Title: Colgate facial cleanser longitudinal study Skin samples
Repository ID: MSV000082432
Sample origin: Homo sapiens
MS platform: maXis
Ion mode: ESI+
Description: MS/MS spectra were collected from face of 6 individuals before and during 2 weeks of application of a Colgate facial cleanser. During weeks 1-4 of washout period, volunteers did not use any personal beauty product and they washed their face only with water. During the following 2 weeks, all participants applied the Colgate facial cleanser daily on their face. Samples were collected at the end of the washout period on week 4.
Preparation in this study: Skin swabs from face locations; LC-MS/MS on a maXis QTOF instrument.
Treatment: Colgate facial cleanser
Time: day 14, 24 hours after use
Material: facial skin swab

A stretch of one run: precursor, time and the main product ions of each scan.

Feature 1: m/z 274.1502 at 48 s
75.0460 (167), 91.0399 (999), 111.0824 (147), 147.0819 (171), 166.1150 (169), 185.1276 (117), 207.0045 (137), 255.2715 (117), 261.0700 (165), 274.1524 (129)

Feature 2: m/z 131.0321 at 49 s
82.9791 (40), 95.0876 (83), 112.0277 (86), 113.9637 (62), 117.0174 (36), 131.0343 (999)

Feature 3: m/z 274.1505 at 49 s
75.0456 (328), 91.0403 (999), 95.0856 (353), 105.0515 (323), 116.0285 (333), 129.0557 (263), 166.1041 (288), 185.1360 (348), 255.2441 (442), 274.1506 (572)

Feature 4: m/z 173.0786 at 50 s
75.0389 (85), 131.0305 (86), 148.9521 (74), 148.9789 (127), 155.1011 (99), 157.1206 (90), 173.0805 (999)

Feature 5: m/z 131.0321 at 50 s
97.9019 (28), 112.9669 (71), 112.9920 (93), 113.0615 (301), 131.0299 (999)

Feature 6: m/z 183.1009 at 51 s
95.0493 (159), 119.0734 (128), 133.0859 (271), 147.1132 (124), 148.9936 (177), 155.0735 (222), 159.9618 (168), 165.0944 (310), 166.0870 (133), 183.0980 (999)

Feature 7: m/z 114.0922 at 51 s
96.9572 (87), 114.0918 (999)

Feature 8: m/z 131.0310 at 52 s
90.9463 (75), 97.0278 (109), 113.0575 (136), 113.9594 (97), 131.0316 (999)

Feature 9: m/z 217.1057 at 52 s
98.9795 (66), 137.1306 (53), 154.9883 (33), 155.0663 (103), 190.0554 (83), 193.9899 (118), 199.1384 (74), 200.1874 (55), 215.0259 (48), 217.1067 (999)

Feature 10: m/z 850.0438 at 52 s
245.9350 (74), 269.9450 (70), 359.9511 (90), 543.9534 (96), 563.9669 (79), 675.9819 (174), 693.9808 (62), 807.9968 (999), 809.0106 (255), 850.0439 (364)

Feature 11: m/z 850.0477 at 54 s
299.9426 (47), 319.9331 (51), 431.9393 (89), 563.9751 (51), 655.9734 (49), 675.9767 (147), 807.9996 (999), 808.9980 (189), 810.0121 (47), 850.0423 (384)

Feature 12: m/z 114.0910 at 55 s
97.0619 (115), 114.0908 (999)

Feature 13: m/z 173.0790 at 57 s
113.9856 (158), 131.0338 (397), 132.0329 (90), 149.0344 (106), 155.1013 (102), 156.0378 (92), 173.0792 (999)

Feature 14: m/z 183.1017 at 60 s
95.0851 (60), 98.9762 (66), 109.1039 (114), 113.0565 (94), 113.9669 (132), 119.0770 (100), 133.0857 (205), 142.0925 (73), 165.0989 (119), 183.0995 (999)

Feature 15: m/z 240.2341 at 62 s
105.0346 (144), 131.0300 (413), 132.0308 (147), 197.8975 (173), 202.0080 (201), 205.1549 (139), 221.1884 (280), 223.1430 (175), 223.1951 (139), 240.2332 (999)

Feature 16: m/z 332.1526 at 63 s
149.0610 (999), 150.0682 (104), 179.0880 (61), 181.0709 (106), 268.2675 (39), 273.0030 (44), 297.2101 (73), 297.2401 (76), 314.1960 (48), 317.3162 (86)

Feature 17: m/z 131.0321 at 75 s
130.0629 (112), 130.0900 (151), 130.1267 (173), 131.0330 (999), 131.0939 (237)

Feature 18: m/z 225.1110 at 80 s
99.0461 (475), 103.0743 (844), 119.0723 (689), 135.1172 (475), 156.0900 (630), 163.0957 (999), 207.1190 (543), 207.1432 (562), 208.0358 (562), 210.0621 (872)

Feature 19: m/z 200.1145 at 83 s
91.0364 (999), 109.1005 (94), 111.0385 (87), 115.0747 (195), 158.1240 (105), 166.1073 (184), 182.1669 (87), 183.0213 (104), 183.1029 (160), 200.1116 (283)

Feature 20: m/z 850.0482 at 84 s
368.9764 (31), 543.9682 (54), 563.9683 (45), 583.9842 (31), 655.9604 (41), 656.0087 (48), 675.9798 (198), 808.0010 (999), 809.0139 (162), 850.0475 (319)

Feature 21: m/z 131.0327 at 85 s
113.0654 (152), 113.9627 (160), 115.0340 (202), 131.0301 (999)

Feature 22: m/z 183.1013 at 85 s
99.0760 (280), 123.0408 (186), 125.0595 (124), 133.0278 (106), 133.0863 (156), 137.0998 (259), 155.1490 (212), 156.0723 (171), 165.0826 (106), 183.0983 (999)

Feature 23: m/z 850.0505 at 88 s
245.9403 (33), 299.9323 (38), 543.9495 (39), 563.9651 (46), 655.9859 (58), 675.9821 (68), 808.0023 (999), 809.0025 (116), 809.0533 (51), 850.0565 (416)

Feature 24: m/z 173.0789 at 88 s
109.1001 (121), 131.0320 (56), 131.9291 (110), 137.1016 (88), 150.0143 (82), 155.0704 (96), 157.0881 (87), 160.0263 (50), 169.0057 (133), 173.0820 (999)

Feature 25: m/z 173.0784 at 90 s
112.9896 (95), 131.0348 (108), 134.9999 (107), 139.9881 (146), 157.0855 (137), 165.8251 (76), 168.8919 (34), 173.0801 (999)

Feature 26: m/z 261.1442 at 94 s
107.0662 (999), 132.0945 (553), 177.0430 (471), 198.9589 (660), 215.1011 (256), 215.1477 (372), 221.0222 (347), 222.0454 (338), 227.1718 (405), 243.2375 (471)

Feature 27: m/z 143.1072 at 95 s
102.0529 (303), 126.0954 (205), 143.1092 (999)

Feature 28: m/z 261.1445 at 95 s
108.0685 (152), 111.0833 (228), 130.0552 (297), 150.1394 (165), 184.1018 (128), 217.1531 (196), 225.1448 (157), 241.9635 (160), 244.1205 (199), 261.1416 (999)

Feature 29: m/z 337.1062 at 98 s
103.0781 (97), 151.0980 (95), 183.0953 (83), 185.1353 (84), 247.0689 (87), 261.0719 (102), 283.1605 (81), 313.0197 (89), 335.1763 (83), 337.1078 (999)

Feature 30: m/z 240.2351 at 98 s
95.0847 (139), 99.0457 (144), 111.0821 (161), 133.0848 (111), 163.0812 (232), 165.0752 (141), 165.0901 (150), 200.0385 (129), 225.1859 (133), 240.2340 (999)

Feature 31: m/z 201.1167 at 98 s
91.0392 (999), 95.0845 (200), 102.0931 (194), 130.1219 (178), 148.9327 (194), 155.1195 (238), 159.1045 (189), 165.0903 (159), 167.1062 (197), 169.0500 (184)

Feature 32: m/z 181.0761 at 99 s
121.0977 (85), 123.0783 (123), 141.8532 (40), 141.9924 (36), 181.0754 (999)

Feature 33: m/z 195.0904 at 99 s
111.0788 (134), 134.9889 (27), 135.0469 (69), 152.0893 (91), 155.0310 (125), 172.9344 (96), 177.1154 (94), 179.0890 (140), 181.0599 (146), 195.0890 (999)

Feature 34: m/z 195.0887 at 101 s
150.0068 (129), 153.9901 (41), 162.0587 (97), 167.0882 (210), 179.1021 (138), 179.1256 (267), 180.1032 (183), 195.0896 (999)

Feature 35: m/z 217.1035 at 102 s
109.0996 (112), 117.0059 (101), 125.9860 (105), 181.0857 (239), 182.0932 (217), 183.0629 (80), 199.0945 (248), 199.1728 (114), 201.1126 (159), 217.1039 (999)

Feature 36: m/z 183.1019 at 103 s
85.0596 (132), 109.1055 (219), 125.0535 (187), 137.0434 (148), 150.0177 (153), 151.0277 (125), 165.0907 (269), 165.1259 (139), 167.1154 (137), 183.0986 (999)

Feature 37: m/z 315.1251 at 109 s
139.1472 (227), 149.0604 (999), 181.0931 (335), 190.9044 (198), 239.1416 (195), 258.1459 (216), 263.1444 (249), 263.1682 (249), 280.1208 (188), 280.1583 (234)

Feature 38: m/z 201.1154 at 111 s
91.0389 (999), 150.1395 (138), 158.1159 (140), 158.9921 (120), 159.9706 (89), 166.1131 (274), 167.1088 (127), 178.9882 (113), 185.1198 (89), 195.9706 (140)

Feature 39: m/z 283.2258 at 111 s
115.0716 (184), 176.0369 (156), 179.1359 (163), 183.1019 (149), 242.2147 (168), 243.2324 (299), 259.0416 (138), 265.1789 (187), 267.1296 (145), 283.2279 (999)

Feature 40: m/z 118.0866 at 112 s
90.9465 (116), 118.0872 (999)

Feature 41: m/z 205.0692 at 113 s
75.0425 (92), 81.0291 (126), 99.0041 (999), 116.9869 (99), 121.0221 (85), 157.0527 (115), 175.0210 (359), 175.9810 (122), 187.0978 (162), 205.0710 (917)

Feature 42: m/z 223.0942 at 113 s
102.0501 (285), 138.0279 (910), 151.1430 (999), 165.0130 (803), 165.0879 (874), 182.1158 (874), 195.1178 (607), 206.1064 (856)

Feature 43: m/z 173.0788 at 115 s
116.9868 (127), 127.1112 (88), 131.9939 (53), 139.0734 (134), 150.0071 (213), 151.0431 (90), 155.1055 (138), 173.0791 (999)

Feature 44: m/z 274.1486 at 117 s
86.0991 (307), 91.0372 (999), 91.0552 (293), 101.0575 (367), 149.0603 (404), 170.0839 (488), 185.0612 (237), 221.1214 (246), 230.1340 (325), 231.1186 (246)

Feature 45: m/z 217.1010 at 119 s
163.0732 (253), 165.0911 (339), 169.1588 (227), 177.0083 (160), 183.1007 (788), 189.9917 (179), 193.9895 (127), 199.0995 (213), 201.1541 (121), 217.1039 (999)

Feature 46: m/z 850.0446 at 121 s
201.0471 (54), 245.9355 (61), 359.9547 (61), 431.9426 (61), 523.9492 (76), 675.9899 (178), 807.9958 (999), 808.9890 (139), 810.0074 (70), 850.0400 (558)

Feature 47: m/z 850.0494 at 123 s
236.9711 (53), 256.9611 (70), 319.9395 (70), 431.9466 (72), 563.9711 (54), 675.9893 (100), 808.0012 (999), 808.0960 (61), 809.0096 (243), 850.0505 (623)

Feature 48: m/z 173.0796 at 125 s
131.0319 (106), 154.1013 (29), 155.0691 (124), 173.0797 (999)

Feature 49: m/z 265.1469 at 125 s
100.1103 (155), 107.0624 (147), 137.0955 (194), 173.0824 (212), 188.9704 (173), 220.9181 (147), 231.1378 (150), 247.1321 (361), 249.1415 (137), 265.1476 (999)

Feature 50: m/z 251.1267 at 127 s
75.0472 (694), 89.0570 (819), 111.0811 (708), 123.1201 (819), 155.1842 (250), 164.9180 (264), 169.0421 (999), 212.9904 (805), 228.9858 (555), 233.1220 (791)

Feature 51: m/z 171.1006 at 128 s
111.0847 (154), 143.0748 (101), 148.0191 (61), 171.0977 (999)

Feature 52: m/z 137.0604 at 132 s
94.0433 (83), 98.9736 (133), 108.0788 (269), 137.0617 (999)

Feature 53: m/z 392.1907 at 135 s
162.1048 (107), 163.0729 (109), 167.0356 (217), 167.0679 (319), 181.0926 (121), 195.1024 (154), 213.1144 (999), 213.1707 (167), 214.1215 (117), 351.1582 (117)

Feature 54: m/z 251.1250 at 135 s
101.0628 (91), 116.0817 (65), 117.0929 (178), 125.0621 (90), 151.0748 (107), 179.1084 (66), 191.1848 (77), 223.0777 (69), 245.1094 (92), 251.1280 (999)

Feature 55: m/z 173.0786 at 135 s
83.0456 (118), 130.0643 (162), 173.0791 (999)

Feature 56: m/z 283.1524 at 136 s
85.0580 (181), 111.0759 (155), 127.1431 (164), 153.1295 (201), 235.0975 (151), 243.2286 (210), 264.0965 (249), 265.1445 (243), 281.2491 (177), 283.1505 (999)

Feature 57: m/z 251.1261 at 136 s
109.0993 (61), 161.0590 (69), 169.1249 (54), 173.0070 (63), 175.1351 (52), 188.0248 (52), 193.0875 (86), 205.0457 (73), 249.1115 (66), 251.1250 (999)

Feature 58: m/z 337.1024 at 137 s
161.0997 (163), 165.0526 (112), 175.1265 (91), 177.1575 (99), 189.0723 (61), 205.1206 (83), 252.0656 (131), 304.2387 (114), 335.1455 (116), 337.0986 (999)

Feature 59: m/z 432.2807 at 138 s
133.0864 (289), 229.1234 (184), 274.1469 (182), 284.1222 (278), 302.1331 (231), 314.1113 (182), 333.1119 (171), 415.2616 (999), 416.2509 (339), 432.2845 (818)

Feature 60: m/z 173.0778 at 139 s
90.0550 (117), 97.9885 (23), 119.0892 (164), 125.0087 (25), 154.1400 (54), 155.0754 (76), 173.0793 (999)
